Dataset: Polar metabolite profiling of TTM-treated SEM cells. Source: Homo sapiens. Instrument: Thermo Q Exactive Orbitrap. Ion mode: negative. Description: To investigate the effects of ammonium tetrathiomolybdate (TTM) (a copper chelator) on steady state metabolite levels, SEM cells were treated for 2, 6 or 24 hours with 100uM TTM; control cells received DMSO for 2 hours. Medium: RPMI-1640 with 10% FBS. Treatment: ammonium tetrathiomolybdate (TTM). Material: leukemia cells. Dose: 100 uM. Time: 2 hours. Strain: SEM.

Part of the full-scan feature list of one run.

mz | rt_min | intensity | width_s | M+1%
791.015 | 6.25 | 1.6e6 | 37 | -
394.900 | 6.27 | 1.1e6 | 16 | -
139.051 | 6.29 | 1.8e6 | 20 | -
345.001 | 6.29 | 6.7e5 | 16 | -
353.973 | 6.29 | 6.6e5 | 8 | -
352.980 | 6.29 | 5.7e5 | 16 | -
396.933 | 6.30 | 1.6e6 | 32 | -
156.995 | 6.30 | 6.6e5 | 18 | -
153.988 | 6.30 | 6.2e5 | 8 | -
490.075 | 6.30 | 5.8e5 | 7 | -
101.061 | 6.32 | 8.9e5 | 76 | -
394.885 | 6.32 | 8.1e5 | 13 | -
307.003 | 6.34 | 1.2e6 | 10 | -
228.978 | 6.36 | 9.1e5 | 5 | -
139.023 | 6.36 | 8.6e5 | 13 | -
306.961 | 6.36 | 5.2e5 | 14 | -
212.983 | 6.36 | 4.8e5 | 7 | -
171.139 | 6.38 | 5.3e5 | 72 | -
128.035 | 6.40 | 3.1e6 | 7 | -
143.107 | 6.40 | 1.0e6 | 67 | -
201.981 | 6.40 | 5.6e5 | 21 | -
121.029 | 6.42 | 1.5e6 | 45 | -
157.123 | 6.42 | 1.4e6 | 146 | -
152.984 | 6.42 | 6.7e5 | 13 | -
76.748 | 6.42 | 3.0e5 | 12 | -
394.752 | 6.44 | 1.2e6 | 9 | -
151.981 | 6.48 | 1.3e6 | 7 | -
319.003 | 6.48 | 5.6e5 | 13 | -
568.981 | 6.50 | 1.4e6 | 15 | 31
689.026 | 6.50 | 1.3e6 | 16 | -
334.046 | 6.52 | 3.6e6 | 5 | -
659.014 | 6.52 | 1.3e6 | 9 | -
369.013 | 6.52 | 1.2e6 | 9 | -
270.101 | 6.52 | 5.6e5 | 34 | -
345.026 | 6.52 | 5.4e5 | 10 | -
240.062 | 6.52 | 5.3e5 | 10 | -
378.084 | 6.52 | 5.3e5 | 21 | -
662.971 | 6.52 | 5.1e5 | 6 | -
315.036 | 6.52 | 4.0e5 | 10 | -
606.052 | 6.52 | 3.8e5 | 10 | -
201.088 | 6.52 | 3.6e5 | 9 | -
301.056 | 6.54 | 3.3e6 | 22 | -
397.025 | 6.54 | 8.4e5 | 57 | -
206.067 | 6.54 | 7.6e5 | 25 | -
527.023 | 6.54 | 4.8e5 | 10 | -
494.888 | 6.54 | 3.8e5 | 7 | -
537.008 | 6.55 | 1.5e6 | 16 | -
198.014 | 6.57 | 2.8e5 | 10 | -
129.092 | 6.59 | 6.0e5 | 60 | -
507.079 | 6.59 | 5.6e5 | 16 | -
185.045 | 6.59 | 5.2e5 | 42 | -
426.954 | 6.59 | 4.1e5 | 12 | -
126.986 | 6.59 | 4.0e5 | 18 | -
115.076 | 6.61 | 1.0e6 | 84 | -
217.020 | 6.61 | 9.6e5 | 13 | -
316.039 | 6.61 | 8.4e5 | 24 | -
436.061 | 6.61 | 6.0e5 | 14 | -
173.001 | 6.61 | 5.7e5 | 7 | -
112.012 | 6.61 | 4.5e5 | 21 | -
184.061 | 6.61 | 3.8e5 | 16 | -
726.993 | 6.61 | 3.3e5 | 9 | -
275.077 | 6.61 | 3.3e5 | 38 | -
290.056 | 6.63 | 1.1e6 | 10 | -
364.966 | 6.63 | 9.2e5 | 5 | -
434.062 | 6.63 | 8.7e5 | 13 | -
319.047 | 6.63 | 8.7e5 | 47 | -
327.057 | 6.63 | 7.4e5 | 20 | -
364.057 | 6.63 | 7.2e5 | 13 | -
272.077 | 6.63 | 6.6e5 | 42 | -
202.044 | 6.63 | 5.1e5 | 8 | -
415.087 | 6.63 | 4.9e5 | 9 | -
466.073 | 6.63 | 4.1e5 | 8 | -
169.050 | 6.63 | 3.5e5 | 10 | -
143.071 | 6.63 | 3.5e5 | 23 | -
491.084 | 6.63 | 3.4e5 | 9 | -
130.022 | 6.63 | 3.3e5 | 9 | -
447.058 | 6.63 | 2.8e5 | 9 | -
451.073 | 6.63 | 2.6e5 | 7 | -
85.004 | 6.63 | 2.4e5 | 9 | -
121.029 | 6.65 | 2.3e6 | 47 | -
275.995 | 6.65 | 7.7e5 | 18 | -
73.029 | 6.65 | 5.8e5 | 29 | -
782.947 | 6.65 | 5.6e5 | 14 | -
83.014 | 6.65 | 4.5e5 | 20 | -
313.056 | 6.67 | 1.5e6 | 20 | -
259.045 | 6.67 | 1.3e6 | 45 | -
315.072 | 6.67 | 7.0e5 | 17 | -
116.035 | 6.67 | 6.6e5 | 27 | -
233.066 | 6.67 | 5.7e5 | 20 | -
176.056 | 6.67 | 5.4e5 | 27 | -
728.991 | 6.67 | 5.3e5 | 8 | -
386.972 | 6.67 | 4.7e5 | 13 | -
169.014 | 6.67 | 4.4e5 | 27 | -
122.007 | 6.67 | 3.7e5 | 8 | -
251.077 | 6.67 | 3.4e5 | 9 | -
328.067 | 6.67 | 3.3e5 | 14 | -
311.040 | 6.67 | 3.1e5 | 15 | -
435.058 | 6.69 | 3.0e6 | 16 | -
146.046 | 6.69 | 2.9e6 | 15 | -
321.063 | 6.69 | 2.8e6 | 12 | -
261.042 | 6.69 | 2.2e6 | 12 | -
329.051 | 6.69 | 2.1e6 | 16 | -
101.024 | 6.69 | 2.0e6 | 25 | -
120.999 | 6.69 | 1.9e6 | 17 | -
215.056 | 6.69 | 1.9e6 | 16 | -
165.996 | 6.69 | 1.8e6 | 15 | -
391.069 | 6.69 | 1.6e6 | 13 | -
273.061 | 6.69 | 1.5e6 | 16 | -
155.009 | 6.69 | 1.4e6 | 33 | -
395.063 | 6.69 | 1.3e6 | 12 | -
228.051 | 6.69 | 1.2e6 | 16 | -
129.038 | 6.69 | 1.1e6 | 21 | -
463.089 | 6.69 | 1.1e6 | 13 | -
421.079 | 6.69 | 9.9e5 | 13 | -
127.003 | 6.69 | 9.9e5 | 24 | -
242.066 | 6.69 | 6.7e5 | 13 | -
403.068 | 6.69 | 6.5e5 | 17 | -
495.079 | 6.69 | 6.5e5 | 16 | -
243.050 | 6.69 | 6.3e5 | 23 | -
166.014 | 6.69 | 5.9e5 | 51 | -
302.059 | 6.69 | 5.7e5 | 13 | -
345.046 | 6.69 | 5.7e5 | 40 | -
333.046 | 6.69 | 5.6e5 | 24 | -
451.089 | 6.69 | 5.6e5 | 18 | -
378.073 | 6.69 | 4.9e5 | 16 | -
183.041 | 6.69 | 4.8e5 | 18 | -
175.061 | 6.69 | 4.7e5 | 13 | -
322.996 | 6.69 | 4.7e5 | 14 | -
390.073 | 6.69 | 4.7e5 | 21 | -
464.072 | 6.69 | 4.6e5 | 9 | -
270.061 | 6.69 | 4.1e5 | 39 | -
202.072 | 6.69 | 4.1e5 | 6 | -
187.061 | 6.69 | 3.6e5 | 16 | -
312.072 | 6.69 | 3.4e5 | 39 | -
285.025 | 6.69 | 3.3e5 | 15 | -
341.051 | 6.69 | 3.2e5 | 16 | -
306.063 | 6.69 | 3.1e5 | 24 | -
417.083 | 6.69 | 3.0e5 | 8 | -
91.249 | 6.69 | 2.8e5 | 10 | -
473.073 | 6.69 | 2.5e5 | 6 | -
219.050 | 6.71 | 2.4e6 | 17 | -
139.999 | 6.71 | 2.3e6 | 15 | -
465.068 | 6.71 | 1.9e6 | 13 | -
303.071 | 6.71 | 1.9e6 | 14 | -
379.068 | 6.71 | 1.9e6 | 13 | -
108.045 | 6.71 | 1.8e6 | 14 | -
247.062 | 6.71 | 1.6e6 | 10 | -
124.988 | 6.71 | 1.6e6 | 16 | -
291.035 | 6.71 | 1.6e6 | 22 | -
361.077 | 6.71 | 1.3e6 | 43 | -
271.045 | 6.71 | 1.3e6 | 42 | -
241.020 | 6.71 | 9.6e5 | 16 | -
217.052 | 6.71 | 9.4e5 | 10 | -
232.046 | 6.71 | 7.9e5 | 13 | -
320.067 | 6.71 | 7.3e5 | 13 | -
403.088 | 6.71 | 6.8e5 | 16 | -
141.030 | 6.71 | 6.4e5 | 16 | -
316.067 | 6.71 | 6.2e5 | 17 | -
240.051 | 6.71 | 5.8e5 | 17 | -
304.067 | 6.71 | 5.0e5 | 46 | -
332.061 | 6.71 | 5.0e5 | 20 | -
405.067 | 6.71 | 4.9e5 | 16 | -
373.058 | 6.71 | 4.7e5 | 12 | -
224.056 | 6.71 | 4.3e5 | 16 | -
315.035 | 6.71 | 4.0e5 | 6 | -
256.046 | 6.71 | 4.0e5 | 39 | -
401.072 | 6.71 | 3.7e5 | 20 | -
315.053 | 6.71 | 3.3e5 | 9 | -
368.982 | 6.71 | 3.2e5 | 12 | -
394.067 | 6.71 | 2.9e5 | 7 | -
227.056 | 6.71 | 2.7e5 | 20 | -
375.074 | 6.71 | 2.6e5 | 18 | -
185.056 | 6.71 | 2.5e5 | 9 | -
117.019 | 6.73 | 1.4e6 | 43 | -
351.073 | 6.73 | 1.3e6 | 23 | -
159.029 | 6.73 | 1.2e6 | 31 | -
245.030 | 6.73 | 1.0e6 | 17 | -
87.045 | 6.73 | 8.1e5 | 32 | -
245.066 | 6.73 | 7.3e5 | 14 | -
363.074 | 6.73 | 6.9e5 | 18 | -
197.030 | 6.73 | 6.2e5 | 13 | -
227.067 | 6.73 | 6.1e5 | 21 | -
280.103 | 6.73 | 5.7e5 | 23 | -
419.083 | 6.73 | 5.6e5 | 18 | -
102.019 | 6.73 | 5.5e5 | 14 | -
145.050 | 6.73 | 4.3e5 | 44 | -
380.985 | 6.73 | 4.0e5 | 35 | -
127.040 | 6.73 | 3.9e5 | 44 | -
283.045 | 6.73 | 3.4e5 | 16 | -
334.058 | 6.73 | 3.2e5 | 9 | -
162.040 | 6.75 | 3.5e6 | 16 | -
331.067 | 6.75 | 2.5e6 | 42 | 16
237.061 | 6.75 | 2.4e6 | 15 | -
230.010 | 6.75 | 2.2e6 | 16 | 22
377.072 | 6.75 | 1.3e6 | 36 | -
333.082 | 6.75 | 1.2e6 | 18 | -
246.030 | 6.75 | 1.1e6 | 25 | -
479.084 | 6.75 | 9.2e5 | 14 | -
389.072 | 6.75 | 9.0e5 | 16 | -
365.014 | 6.75 | 8.3e5 | 10 | -
